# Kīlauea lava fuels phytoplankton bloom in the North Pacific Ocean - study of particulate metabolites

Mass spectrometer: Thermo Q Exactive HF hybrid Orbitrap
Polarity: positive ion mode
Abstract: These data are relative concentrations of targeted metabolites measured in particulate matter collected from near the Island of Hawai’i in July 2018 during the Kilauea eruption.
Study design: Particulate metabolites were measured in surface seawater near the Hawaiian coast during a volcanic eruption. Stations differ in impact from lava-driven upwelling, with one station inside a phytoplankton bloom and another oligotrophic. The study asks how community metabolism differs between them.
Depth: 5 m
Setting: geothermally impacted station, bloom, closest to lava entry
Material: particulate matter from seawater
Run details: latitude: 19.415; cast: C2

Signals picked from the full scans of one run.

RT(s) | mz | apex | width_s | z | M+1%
37 | 161.5150 | 1.2e6 | 3 | - | -
37 | 408.9200 | 1.2e6 | 4 | - | -
37 | 219.4681 | 1.2e6 | 2 | - | -
37 | 303.4691 | 1.1e6 | 2 | - | -
37 | 218.4516 | 1.1e6 | 2 | - | -
37 | 483.3749 | 1.0e6 | 2 | 2 | 84
37 | 149.4779 | 1.0e6 | 2 | - | -
37 | 425.8779 | 1.0e6 | 2 | - | -
37 | 173.4972 | 9.9e5 | 3 | - | -
37 | 198.0051 | 9.8e5 | 2 | - | -
37 | 238.9649 | 9.8e5 | 2 | - | -
37 | 437.9155 | 9.5e5 | 3 | - | -
37 | 312.4562 | 9.3e5 | 2 | - | -
37 | 183.5322 | 5.3e6 | 3 | - | -
37 | 160.5162 | 4.2e6 | 3 | - | -
37 | 197.9920 | 3.0e6 | 3 | - | -
37 | 195.9590 | 2.7e6 | 2 | - | -
37 | 250.4730 | 2.5e6 | 2 | - | -
37 | 385.4239 | 2.4e6 | 2 | 2 | 56
37 | 172.0064 | 2.2e6 | 3 | - | -
37 | 322.9344 | 2.2e6 | 2 | - | -
37 | 317.9672 | 1.9e6 | 3 | - | -
37 | 190.5044 | 1.8e6 | 2 | - | -
37 | 160.4985 | 1.7e6 | 3 | - | -
37 | 168.5050 | 1.6e6 | 3 | - | -
37 | 234.4822 | 1.5e6 | 3 | - | -
37 | 330.9231 | 1.4e6 | 2 | - | -
37 | 265.4869 | 1.4e6 | 3 | - | -
37 | 213.9692 | 1.3e6 | 2 | - | -
37 | 333.4442 | 1.2e6 | 3 | - | -
37 | 365.9273 | 1.2e6 | 2 | 2 | 73
37 | 314.9457 | 1.1e6 | 2 | - | -
37 | 177.9477 | 1.1e6 | 4 | - | -
37 | 368.3988 | 1.0e6 | 2 | - | -
37 | 338.9119 | 1.0e6 | 2 | - | -
37 | 257.9987 | 9.7e5 | 2 | - | -
37 | 302.4394 | 9.7e5 | 2 | - | -
37 | 253.9790 | 9.6e5 | 2 | - | -
38 | 244.0240 | 1.9e7 | 3 | 1 | 10
38 | 221.0080 | 1.3e7 | 3 | 1 | 11
38 | 218.9750 | 1.2e7 | 3 | - | -
38 | 260.0016 | 4.1e6 | 3 | - | -
38 | 384.9175 | 3.3e6 | 1 | 1 | 40
38 | 370.9372 | 2.4e6 | 2 | - | -
38 | 245.9902 | 2.3e6 | 2 | - | -
38 | 340.9448 | 2.0e6 | 3 | - | -
38 | 180.0129 | 1.7e6 | 3 | - | -
38 | 173.0230 | 1.5e6 | 3 | - | -
38 | 363.9610 | 1.4e6 | 2 | - | -
38 | 184.5310 | 1.3e6 | 3 | - | -
38 | 191.5210 | 1.2e6 | 3 | - | -
38 | 178.9964 | 1.2e6 | 3 | - | -
38 | 511.8597 | 1.1e6 | 2 | - | -
38 | 229.9583 | 1.4e7 | 2 | 1 | 12
38 | 142.9387 | 1.3e7 | 1 | - | -
38 | 368.9400 | 8.0e6 | 2 | - | -
38 | 245.9359 | 6.4e6 | 2 | - | -
38 | 390.9218 | 4.9e6 | 1 | - | -
38 | 367.9061 | 3.1e6 | 1 | - | -
38 | 436.9151 | 2.1e6 | 3 | - | -
38 | 510.8597 | 2.0e6 | 1 | - | -
38 | 222.9198 | 1.7e6 | 1 | - | -
38 | 299.9308 | 1.3e6 | 1 | - | -
38 | 164.9206 | 1.2e7 | 2 | - | -
38 | 316.9779 | 1.0e7 | 1 | 1 | 24
38 | 332.9554 | 3.6e6 | 1 | - | -
38 | 293.9618 | 3.0e6 | 1 | - | -
38 | 452.8927 | 1.6e6 | 3 | - | -
38 | 309.9394 | 1.5e6 | 2 | - | -
38 | 413.8986 | 1.2e6 | 3 | - | -
39 | 141.0065 | 3.1e7 | 1 | 1 | 3
39 | 182.0331 | 2.3e7 | 1 | 1 | 6
39 | 159.0171 | 2.3e7 | 1 | 1 | 4
39 | 117.9908 | 8.9e6 | 1 | 1 | 10
39 | 251.9402 | 6.7e6 | 1 | - | -
39 | 211.0038 | 6.4e6 | 1 | - | -
39 | 228.9242 | 5.9e6 | 1 | - | -
39 | 254.9870 | 4.5e6 | 1 | - | -
39 | 136.0012 | 4.4e6 | 1 | - | -
39 | 142.0074 | 4.0e6 | 1 | - | -
39 | 278.9011 | 2.7e6 | 1 | - | -
39 | 160.0179 | 2.6e6 | 1 | - | -
39 | 268.8723 | 2.6e6 | 1 | - | -
39 | 183.0340 | 2.4e6 | 1 | - | -
39 | 99.9804 | 2.4e6 | 1 | - | -
39 | 236.0718 | 2.1e6 | 2 | - | -
39 | 137.9983 | 1.6e6 | 1 | - | -
39 | 145.0012 | 1.2e6 | 1 | - | -
39 | 226.8911 | 1.2e6 | 1 | - | -
39 | 186.0277 | 1.1e6 | 1 | - | -
39 | 156.9841 | 1.0e6 | 1 | - | -
39 | 198.9652 | 2.6e6 | 1 | - | -
39 | 157.9386 | 2.0e6 | 1 | - | -
39 | 200.9623 | 1.7e6 | 1 | - | -
39 | 222.8793 | 1.6e6 | 1 | - | -
39 | 175.9492 | 1.5e6 | 1 | - | -
39 | 159.9357 | 1.3e6 | 1 | - | -
41 | 292.7848 | 7.3e6 | 2 | 1 | 11
41 | 350.7435 | 6.8e6 | 2 | 1 | 12
41 | 548.6113 | 5.9e6 | 2 | - | -
